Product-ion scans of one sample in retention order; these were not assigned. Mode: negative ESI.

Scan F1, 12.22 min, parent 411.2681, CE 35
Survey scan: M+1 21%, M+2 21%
strong (>30%): 320.250 229.158 139.006 93.117 81.911 78.918

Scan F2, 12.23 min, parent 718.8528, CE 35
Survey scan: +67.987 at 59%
strong (>30%): 672.359 343.089 242.943 209.916 174.956
medium (5-30%): 654.351 388.408 378.919 310.931 84.897

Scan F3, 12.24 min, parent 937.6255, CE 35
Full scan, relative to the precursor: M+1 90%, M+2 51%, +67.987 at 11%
strong (>30%): 892.623
medium (5-30%): 909.723 876.588 766.188 760.522 563.560 442.222 240.272 211.814
weak (<5%): 104.009

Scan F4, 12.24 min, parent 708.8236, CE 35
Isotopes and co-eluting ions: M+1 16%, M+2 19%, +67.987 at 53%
strong (>30%): 455.212 300.902 221.282 174.956 164.927 145.124 111.010 110.082 106.046 104.023

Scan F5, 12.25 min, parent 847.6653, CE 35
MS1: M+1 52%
strong (>30%): 801.661 669.564 627.518
medium (5-30%): 765.616 672.712 456.797 386.140 280.806 256.062 176.868

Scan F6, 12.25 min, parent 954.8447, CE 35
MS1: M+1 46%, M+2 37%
strong (>30%): 908.643 776.548
medium (5-30%): 692.370 543.147 536.658 468.518 387.310 332.101 324.052 304.222

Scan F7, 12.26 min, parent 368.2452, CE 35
strong (>30%): 324.091 296.097 224.075 198.193
medium (5-30%): 339.741 74.099

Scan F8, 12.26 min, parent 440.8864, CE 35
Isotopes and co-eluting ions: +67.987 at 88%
strong (>30%): 304.912 174.955 146.960
medium (5-30%): 259.980 245.963 236.899 207.028 93.109

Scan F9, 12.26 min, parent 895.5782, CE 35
strong (>30%): 849.573 319.380
medium (5-30%): 634.630 427.026 285.860 264.788 247.080 231.238 200.881 161.811

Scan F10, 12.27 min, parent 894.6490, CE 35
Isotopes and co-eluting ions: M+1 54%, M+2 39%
strong (>30%): 697.864 524.350 334.324 284.312 161.017 104.932

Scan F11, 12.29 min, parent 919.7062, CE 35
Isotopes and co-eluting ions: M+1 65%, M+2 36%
strong (>30%): 874.702 742.606
medium (5-30%): 741.605

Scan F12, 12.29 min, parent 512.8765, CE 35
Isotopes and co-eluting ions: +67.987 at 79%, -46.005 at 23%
strong (>30%): 385.321 320.190 240.927 112.985 112.846 104.953

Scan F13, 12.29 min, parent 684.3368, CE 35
strong (>30%): 638.416 506.319 505.319 112.985
medium (5-30%): 457.029 379.932 293.715 261.037 258.740

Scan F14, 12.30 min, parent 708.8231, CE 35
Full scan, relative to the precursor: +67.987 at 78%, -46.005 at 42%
strong (>30%): 670.122 559.401 300.901 232.915 174.956 164.927 130.863 115.928

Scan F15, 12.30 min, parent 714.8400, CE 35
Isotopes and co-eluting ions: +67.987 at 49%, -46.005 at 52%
strong (>30%): 579.553 508.284 432.929 374.907 306.921 246.167 231.759 104.012 102.957 101.086

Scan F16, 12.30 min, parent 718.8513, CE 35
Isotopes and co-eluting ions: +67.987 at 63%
strong (>30%): 242.943 174.956
medium (5-30%): 716.008 665.961 378.918 310.929 205.193 134.116

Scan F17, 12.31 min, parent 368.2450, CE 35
strong (>30%): 324.092 302.311 296.096 286.776 224.076 173.067 161.047 73.044
medium (5-30%): 177.055 75.019

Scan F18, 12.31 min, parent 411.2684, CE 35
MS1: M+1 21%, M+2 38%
strong (>30%): 173.406
medium (5-30%): 351.605 197.662 175.111 92.987 78.918 73.585 72.317 71.873 66.635

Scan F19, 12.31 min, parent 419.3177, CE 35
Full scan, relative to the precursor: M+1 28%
strong (>30%): 357.281 216.937 194.987 148.949
medium (5-30%): 188.116 185.211 115.099 104.996 101.921 81.035

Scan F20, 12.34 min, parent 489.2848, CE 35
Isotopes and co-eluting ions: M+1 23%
strong (>30%): 339.842 209.178 118.989 112.985 103.923 68.995
medium (5-30%): 393.233 313.012

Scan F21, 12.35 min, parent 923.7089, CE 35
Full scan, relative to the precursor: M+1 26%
strong (>30%): 877.701 875.028 745.605 743.607 518.222 457.127 360.038 191.038
medium (5-30%): 104.928

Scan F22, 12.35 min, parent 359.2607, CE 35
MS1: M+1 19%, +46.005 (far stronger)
strong (>30%): 331.266 164.926
medium (5-30%): 349.407 279.197

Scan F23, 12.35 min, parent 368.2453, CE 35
strong (>30%): 324.092 268.067 224.077 183.050 162.821 157.878 104.922 104.918 99.071 85.935

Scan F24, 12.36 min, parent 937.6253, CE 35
strong (>30%): 893.622
medium (5-30%): 914.486 719.601 618.836 583.066 453.972 453.212 298.297 133.888 112.943

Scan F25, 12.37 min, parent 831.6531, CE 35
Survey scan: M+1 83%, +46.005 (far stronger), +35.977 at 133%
strong (>30%): 741.602 699.553 644.948 578.158 573.455 465.776 458.820 440.363 408.710 174.068

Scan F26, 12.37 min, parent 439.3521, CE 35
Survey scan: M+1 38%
strong (>30%): 372.769 336.079 323.137 260.782 182.196 151.818 127.158 104.979 76.037 72.018

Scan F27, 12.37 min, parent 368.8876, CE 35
strong (>30%): 174.955 164.926
medium (5-30%): 188.061 118.067 108.026 76.072

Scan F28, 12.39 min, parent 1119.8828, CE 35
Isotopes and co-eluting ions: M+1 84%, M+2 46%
strong (>30%): 941.780
medium (5-30%): 1002.424 702.368 641.423 400.918 365.149 350.894 258.890 227.251 198.879

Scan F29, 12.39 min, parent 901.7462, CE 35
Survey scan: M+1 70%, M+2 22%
strong (>30%): 788.270 424.516 331.766 228.917 202.968 187.057 179.037 171.139 166.209 145.072

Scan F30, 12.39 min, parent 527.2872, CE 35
strong (>30%): 481.283 391.232 166.812
medium (5-30%): 264.781 263.914 195.198 154.867

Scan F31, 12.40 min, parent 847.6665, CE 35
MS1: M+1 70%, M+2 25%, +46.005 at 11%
strong (>30%): 741.607 669.566 627.517 514.278
medium (5-30%): 252.124 236.879 225.854 135.092 129.146 104.933

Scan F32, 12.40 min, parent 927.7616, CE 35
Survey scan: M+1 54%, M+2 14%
strong (>30%): 760.358 616.228 429.768 408.905 322.841 320.946 184.840 156.206 152.032 143.999

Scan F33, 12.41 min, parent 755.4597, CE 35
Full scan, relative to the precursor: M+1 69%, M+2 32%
strong (>30%): 709.453 619.401 577.357 516.618 353.691 312.106 309.184 220.231 108.894
medium (5-30%): 107.095

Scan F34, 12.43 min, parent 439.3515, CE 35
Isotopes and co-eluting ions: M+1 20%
strong (>30%): 301.033 258.943 127.155 85.886

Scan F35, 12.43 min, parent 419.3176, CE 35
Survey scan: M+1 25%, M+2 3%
strong (>30%): 173.406 147.314 147.307
medium (5-30%): 357.282 219.608 147.336 147.331 147.325 147.296 102.895

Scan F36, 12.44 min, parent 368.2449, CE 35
strong (>30%): 324.092 296.096 280.726 252.907 73.104

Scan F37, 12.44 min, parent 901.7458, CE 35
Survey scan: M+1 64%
strong (>30%): 518.533 405.370 262.134 253.863 232.768

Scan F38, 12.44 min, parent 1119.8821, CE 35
strong (>30%): 942.782 941.774 433.424
medium (5-30%): 1062.641 788.461 604.806 593.669 449.479 444.951 246.781

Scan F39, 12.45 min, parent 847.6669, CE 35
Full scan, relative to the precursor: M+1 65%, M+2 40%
strong (>30%): 801.663 669.564 627.518
medium (5-30%): 788.658 488.198 472.774 379.292 280.058 260.953 226.947

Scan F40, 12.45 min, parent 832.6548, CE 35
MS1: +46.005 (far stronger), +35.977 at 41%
strong (>30%): 742.597 693.815 570.790 465.941 293.119 169.903 147.895

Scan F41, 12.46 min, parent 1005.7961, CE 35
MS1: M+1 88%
strong (>30%): 941.780
medium (5-30%): 944.477 809.221 662.414 597.706 584.763 396.922 341.097 259.252 255.245

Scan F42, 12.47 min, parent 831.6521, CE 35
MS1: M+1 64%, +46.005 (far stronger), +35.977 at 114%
strong (>30%): 606.955 496.753 462.034 455.392 447.146 195.031 179.167 156.141 134.175 127.934

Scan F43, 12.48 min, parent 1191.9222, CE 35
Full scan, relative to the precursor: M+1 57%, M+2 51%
strong (>30%): 1055.873 1033.817 1016.980 1013.817 989.494 944.812 803.349 521.544 422.673 206.760

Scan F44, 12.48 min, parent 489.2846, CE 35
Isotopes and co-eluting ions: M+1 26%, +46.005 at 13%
strong (>30%): 173.407 112.985
medium (5-30%): 274.481 242.473 191.265 68.995

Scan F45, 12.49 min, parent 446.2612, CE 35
strong (>30%): 112.985 68.995
medium (5-30%): 314.942 310.782 235.201 208.925 182.967 175.831

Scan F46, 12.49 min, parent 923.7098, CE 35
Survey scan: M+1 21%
strong (>30%): 877.702 745.609 744.607 743.605 703.419 626.627 416.735
medium (5-30%): 461.929 323.252 223.074

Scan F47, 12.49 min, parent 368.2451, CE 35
strong (>30%): 354.015 350.070 337.676 324.091 296.097 224.075 169.091 103.039

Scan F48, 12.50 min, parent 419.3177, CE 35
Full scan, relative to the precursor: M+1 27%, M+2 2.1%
strong (>30%): 411.045 368.137 357.281 266.087 179.111 177.211 100.067 79.105
medium (5-30%): 326.402

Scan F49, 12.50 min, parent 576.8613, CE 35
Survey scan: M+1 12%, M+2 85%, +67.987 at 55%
strong (>30%): 304.913 174.955
medium (5-30%): 474.201 427.981 273.231 269.059 214.805 152.083 105.051

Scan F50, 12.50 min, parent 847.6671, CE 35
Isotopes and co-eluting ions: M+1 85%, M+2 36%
strong (>30%): 801.662 741.601 669.563 627.517 619.857 584.602 360.727 274.996 269.835
medium (5-30%): 104.962

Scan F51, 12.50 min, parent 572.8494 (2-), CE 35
strong (>30%): 232.913 173.411 173.401 164.926
medium (5-30%): 912.024 840.425 468.628 368.887 193.865 174.955

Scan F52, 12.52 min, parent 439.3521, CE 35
strong (>30%): 234.911 193.871 174.956 166.923 133.923 133.159 117.029

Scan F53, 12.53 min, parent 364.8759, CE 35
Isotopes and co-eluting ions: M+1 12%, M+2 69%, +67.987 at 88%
strong (>30%): 228.902 102.956 92.927
medium (5-30%): 280.789 160.976 134.176

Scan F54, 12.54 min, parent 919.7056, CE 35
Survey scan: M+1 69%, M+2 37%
strong (>30%): 874.702 742.606
medium (5-30%): 741.604

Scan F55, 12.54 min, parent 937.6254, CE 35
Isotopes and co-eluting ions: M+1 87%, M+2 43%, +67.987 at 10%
strong (>30%): 892.621
medium (5-30%): 924.201 802.123 760.525 605.883 603.116 588.507 276.770 233.297 128.022

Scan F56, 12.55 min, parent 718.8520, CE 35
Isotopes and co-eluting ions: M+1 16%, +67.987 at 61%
strong (>30%): 378.917 242.943 174.956
medium (5-30%): 654.708 630.759 243.873 183.126 171.010 93.939 93.869

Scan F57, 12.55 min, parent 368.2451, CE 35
strong (>30%): 324.092 296.097 271.202 224.076 113.996 96.091
medium (5-30%): 127.165 68.003

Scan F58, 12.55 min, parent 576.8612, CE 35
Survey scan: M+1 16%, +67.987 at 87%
strong (>30%): 304.912 174.955
medium (5-30%): 374.950 352.235 259.756 211.054 176.209 167.056 106.046 98.929

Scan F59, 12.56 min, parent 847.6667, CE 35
strong (>30%): 831.047 814.920 802.665 670.568 628.521 304.362
medium (5-30%): 379.021 366.897 245.212 224.830

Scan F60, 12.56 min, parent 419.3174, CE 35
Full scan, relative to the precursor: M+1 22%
strong (>30%): 357.281 89.024
medium (5-30%): 206.059 204.059 195.811 131.116 74.946

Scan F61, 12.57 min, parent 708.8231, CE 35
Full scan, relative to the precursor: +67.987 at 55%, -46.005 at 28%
strong (>30%): 604.809 404.047 368.889 300.903 259.135 248.187 232.915 174.956 118.845 118.032

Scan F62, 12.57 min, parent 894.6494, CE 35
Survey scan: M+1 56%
strong (>30%): 397.703 183.037 101.015 99.918 93.100

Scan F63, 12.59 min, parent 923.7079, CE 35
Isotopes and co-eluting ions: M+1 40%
strong (>30%): 877.703 745.607 744.608 743.607
medium (5-30%): 716.492 630.277 366.173 351.138 189.871 105.006

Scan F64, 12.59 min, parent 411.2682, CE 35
strong (>30%): 387.261 270.888 83.045 78.918

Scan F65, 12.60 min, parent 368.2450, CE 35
strong (>30%): 324.092 224.076 153.839
medium (5-30%): 336.268 311.235 304.147 235.761

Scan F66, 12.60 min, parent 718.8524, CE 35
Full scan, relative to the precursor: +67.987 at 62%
strong (>30%): 378.917 310.931 242.944 174.956
medium (5-30%): 676.466 661.291 479.567 382.232 207.965 205.240

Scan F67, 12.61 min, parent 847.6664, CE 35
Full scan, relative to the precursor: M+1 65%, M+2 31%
strong (>30%): 801.659 798.904 679.203 669.568 627.517 513.814 507.061 335.703 325.159 176.869

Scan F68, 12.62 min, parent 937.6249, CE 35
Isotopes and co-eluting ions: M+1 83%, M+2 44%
strong (>30%): 892.623
medium (5-30%): 530.144 434.815 403.348 389.793 236.210 153.831 121.877 120.930 118.966

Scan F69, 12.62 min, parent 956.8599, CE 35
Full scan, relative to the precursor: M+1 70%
strong (>30%): 910.643 281.247
medium (5-30%): 874.429 778.540 761.799 734.213 440.047 313.849 276.079 164.814

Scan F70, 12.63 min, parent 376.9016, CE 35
strong (>30%): 104.953
medium (5-30%): 333.392 331.265 210.076 197.851 115.022 112.985 109.941 108.933 68.090

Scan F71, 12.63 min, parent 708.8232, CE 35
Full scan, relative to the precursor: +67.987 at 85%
strong (>30%): 385.750 290.363 232.914 174.956 164.927

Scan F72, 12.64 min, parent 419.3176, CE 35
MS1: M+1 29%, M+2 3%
strong (>30%): 357.281 148.950 89.024
medium (5-30%): 275.863 273.818 148.956

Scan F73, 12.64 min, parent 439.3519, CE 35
strong (>30%): 174.955 166.923
medium (5-30%): 322.387 162.985 146.960

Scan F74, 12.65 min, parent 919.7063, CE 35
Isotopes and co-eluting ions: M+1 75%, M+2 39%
strong (>30%): 874.702 742.606
medium (5-30%): 741.605
weak (<5%): 610.510

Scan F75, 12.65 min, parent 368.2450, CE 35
strong (>30%): 324.091 296.098 272.703 224.076
medium (5-30%): 302.060 261.959 237.777 92.978 86.910 66.892

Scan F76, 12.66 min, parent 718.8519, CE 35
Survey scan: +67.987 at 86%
strong (>30%): 672.358 378.918 310.930 242.943 174.956
medium (5-30%): 568.293 540.413 446.040 420.118 384.391

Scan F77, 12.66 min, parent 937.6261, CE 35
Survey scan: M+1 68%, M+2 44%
strong (>30%): 892.621
medium (5-30%): 876.588 760.523 583.178 492.252 162.127 123.875 112.138 111.137

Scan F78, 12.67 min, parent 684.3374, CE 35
strong (>30%): 638.418 506.321 112.985
medium (5-30%): 564.865 505.319 493.917 338.757 314.306 232.170 91.104

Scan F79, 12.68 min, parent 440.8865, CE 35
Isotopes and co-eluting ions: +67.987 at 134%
strong (>30%): 304.912 174.955
medium (5-30%): 309.311 239.820 189.064 158.181 146.960 141.943

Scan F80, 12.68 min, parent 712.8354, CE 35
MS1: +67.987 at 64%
strong (>30%): 526.932 440.888 304.914 193.980 174.956

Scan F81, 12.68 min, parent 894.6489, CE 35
strong (>30%): 423.120 380.516 173.410 173.401 142.419
medium (5-30%): 161.417 147.806 123.449 116.703 104.958

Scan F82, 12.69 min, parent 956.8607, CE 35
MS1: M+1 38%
strong (>30%): 910.646 778.544 719.827 491.515 476.651 397.830 384.683 343.704 281.246
medium (5-30%): 544.287

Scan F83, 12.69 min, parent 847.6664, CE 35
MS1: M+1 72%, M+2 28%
strong (>30%): 801.663 669.565 627.517
medium (5-30%): 842.321 655.196 580.201 359.044 188.028 153.131 136.974

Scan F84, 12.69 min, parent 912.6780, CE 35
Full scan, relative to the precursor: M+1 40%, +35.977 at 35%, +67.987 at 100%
strong (>30%): 866.596
medium (5-30%): 852.241 763.511 494.484 488.248 397.491 396.965 277.767 217.783 154.893

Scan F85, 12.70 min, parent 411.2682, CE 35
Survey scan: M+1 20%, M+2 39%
strong (>30%): 409.249 327.300 187.162 124.099 111.033 78.918 77.947 74.948 69.969 68.878

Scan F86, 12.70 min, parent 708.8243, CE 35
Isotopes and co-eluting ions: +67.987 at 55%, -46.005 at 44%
strong (>30%): 368.889 245.952 232.915 174.956 164.927 99.858
medium (5-30%): 109.881

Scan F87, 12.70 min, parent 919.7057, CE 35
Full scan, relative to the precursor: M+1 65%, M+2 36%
strong (>30%): 874.702 742.607
medium (5-30%): 741.604
weak (<5%): 609.507

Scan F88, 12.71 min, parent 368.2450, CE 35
strong (>30%): 324.092 296.096 268.067 224.076 145.033 110.846 61.040

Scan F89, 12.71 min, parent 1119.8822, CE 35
strong (>30%): 941.779
medium (5-30%): 1055.867 533.715 495.386 413.476 383.964 255.315

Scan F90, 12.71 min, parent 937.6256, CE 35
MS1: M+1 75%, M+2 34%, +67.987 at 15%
strong (>30%): 892.622
medium (5-30%): 892.770 760.529 540.071 521.871 219.787 192.185 185.993 168.179 104.950

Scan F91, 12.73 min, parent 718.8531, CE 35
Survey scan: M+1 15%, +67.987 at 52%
strong (>30%): 672.361 397.735 310.931 242.943 174.956
medium (5-30%): 269.052 258.873 223.151 108.934

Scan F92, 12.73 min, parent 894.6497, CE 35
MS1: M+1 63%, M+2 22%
strong (>30%): 793.857 705.630 509.975 455.866 377.365 377.119 220.798 149.135 116.850 114.901

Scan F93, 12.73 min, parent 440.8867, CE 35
strong (>30%): 304.913 174.955 146.960
medium (5-30%): 427.838 418.070 158.000 88.091

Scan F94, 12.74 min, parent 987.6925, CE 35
strong (>30%): 941.780
weak (<5%): 112.985

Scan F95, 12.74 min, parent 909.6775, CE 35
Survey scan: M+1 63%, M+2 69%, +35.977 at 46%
strong (>30%): 874.371 684.171 544.724 357.991 222.268 219.209 204.044 172.181 163.012 157.084

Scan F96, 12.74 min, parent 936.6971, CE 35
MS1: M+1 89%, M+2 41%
strong (>30%): 895.238 871.214 619.460 390.674 199.198 195.245 133.934 114.156

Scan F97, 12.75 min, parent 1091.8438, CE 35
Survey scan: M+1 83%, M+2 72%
strong (>30%): 790.629 631.897 485.353 426.765 251.835 228.992 144.920 116.102

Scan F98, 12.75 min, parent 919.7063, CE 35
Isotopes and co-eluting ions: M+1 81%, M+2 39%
strong (>30%): 874.702 742.607
medium (5-30%): 741.605
weak (<5%): 610.511

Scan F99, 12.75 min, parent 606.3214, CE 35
strong (>30%): 173.411 173.401 107.430
medium (5-30%): 565.793 499.432 303.459 148.612 112.625 97.224 93.219

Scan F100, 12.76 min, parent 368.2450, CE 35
strong (>30%): 324.091 296.097 224.076
medium (5-30%): 329.736 259.979 196.135 158.977 103.044 94.131

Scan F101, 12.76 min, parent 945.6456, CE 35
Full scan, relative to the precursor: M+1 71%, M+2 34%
strong (>30%): 803.190 680.078 353.709 336.808 279.814 279.719 229.761 229.079 112.985 104.967

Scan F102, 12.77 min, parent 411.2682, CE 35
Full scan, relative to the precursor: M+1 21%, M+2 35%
strong (>30%): 397.054 185.982 104.959 103.967 78.918 74.900 66.017

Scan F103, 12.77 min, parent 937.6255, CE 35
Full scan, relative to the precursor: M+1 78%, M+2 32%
strong (>30%): 893.623
medium (5-30%): 707.286 375.314 291.272 155.100 148.116 114.003 111.988 109.849 108.893

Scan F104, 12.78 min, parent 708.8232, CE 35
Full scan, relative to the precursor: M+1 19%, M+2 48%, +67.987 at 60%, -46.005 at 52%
strong (>30%): 423.458 174.955 164.927 104.894

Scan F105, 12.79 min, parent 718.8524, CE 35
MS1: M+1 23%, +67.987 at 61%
strong (>30%): 596.610 594.947 489.846 399.724 357.832 356.871 329.891 320.200 194.844 174.956

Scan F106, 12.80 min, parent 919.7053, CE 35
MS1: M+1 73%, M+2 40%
strong (>30%): 874.702 742.606
medium (5-30%): 741.603
weak (<5%): 610.509

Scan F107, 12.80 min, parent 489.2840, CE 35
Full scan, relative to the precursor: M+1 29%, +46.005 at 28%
strong (>30%): 258.972 141.182 112.985 68.995
medium (5-30%): 352.322 314.818 135.078 125.148 84.880

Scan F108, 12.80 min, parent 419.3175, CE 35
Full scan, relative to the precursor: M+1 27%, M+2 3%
strong (>30%): 357.281 89.024
medium (5-30%): 227.179 77.032 71.065

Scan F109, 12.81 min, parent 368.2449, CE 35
strong (>30%): 324.092 313.316 215.253 191.914 125.120 104.913 76.038

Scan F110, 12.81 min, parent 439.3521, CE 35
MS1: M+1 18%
strong (>30%): 173.412 173.402
medium (5-30%): 215.527 186.817 114.816 97.803 74.491 66.038

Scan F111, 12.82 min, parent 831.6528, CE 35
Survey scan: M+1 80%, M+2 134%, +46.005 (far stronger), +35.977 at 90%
strong (>30%): 741.610 699.556 420.234 394.883 375.979 270.100 166.207 123.138 119.132 114.139

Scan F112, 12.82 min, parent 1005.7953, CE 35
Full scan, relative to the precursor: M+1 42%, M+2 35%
strong (>30%): 941.781
medium (5-30%): 762.783 514.312 194.097 144.157 141.158 134.110 133.966 103.065 101.914

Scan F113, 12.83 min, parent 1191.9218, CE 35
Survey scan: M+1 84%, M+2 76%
strong (>30%): 1055.863 1013.816 922.768 686.485 239.135
medium (5-30%): 181.783 120.004

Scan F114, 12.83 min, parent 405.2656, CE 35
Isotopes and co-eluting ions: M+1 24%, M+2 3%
strong (>30%): 332.269
medium (5-30%): 331.267 315.181 195.920 104.850 76.906

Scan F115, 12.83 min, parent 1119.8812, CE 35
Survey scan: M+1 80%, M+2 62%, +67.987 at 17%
strong (>30%): 941.778
medium (5-30%): 1089.271 1025.713 1024.719 305.035 296.797 247.880 137.123 119.159

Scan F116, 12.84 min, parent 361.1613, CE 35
strong (>30%): 236.104 221.153 220.145 173.823 169.794 123.832 104.928

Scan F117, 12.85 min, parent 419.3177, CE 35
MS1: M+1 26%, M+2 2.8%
strong (>30%): 357.282 333.848 295.840 89.024
medium (5-30%): 354.129 325.861

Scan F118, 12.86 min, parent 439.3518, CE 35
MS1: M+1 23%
strong (>30%): 432.856 397.381 261.952 248.728 244.917 166.913 160.851 137.874

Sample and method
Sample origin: Homo sapiens
Acquired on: Obitrap ID-X Tribrid
Study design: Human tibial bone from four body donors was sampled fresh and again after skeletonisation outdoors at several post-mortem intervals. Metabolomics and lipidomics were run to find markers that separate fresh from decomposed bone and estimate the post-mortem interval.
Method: HILIC, negative ESI, metabolomics
Material: tibial bone
Clinical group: deceased body donor
Time: 2-10 days (fresh, pre-placement)
Decomposition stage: Fresh
Dataset: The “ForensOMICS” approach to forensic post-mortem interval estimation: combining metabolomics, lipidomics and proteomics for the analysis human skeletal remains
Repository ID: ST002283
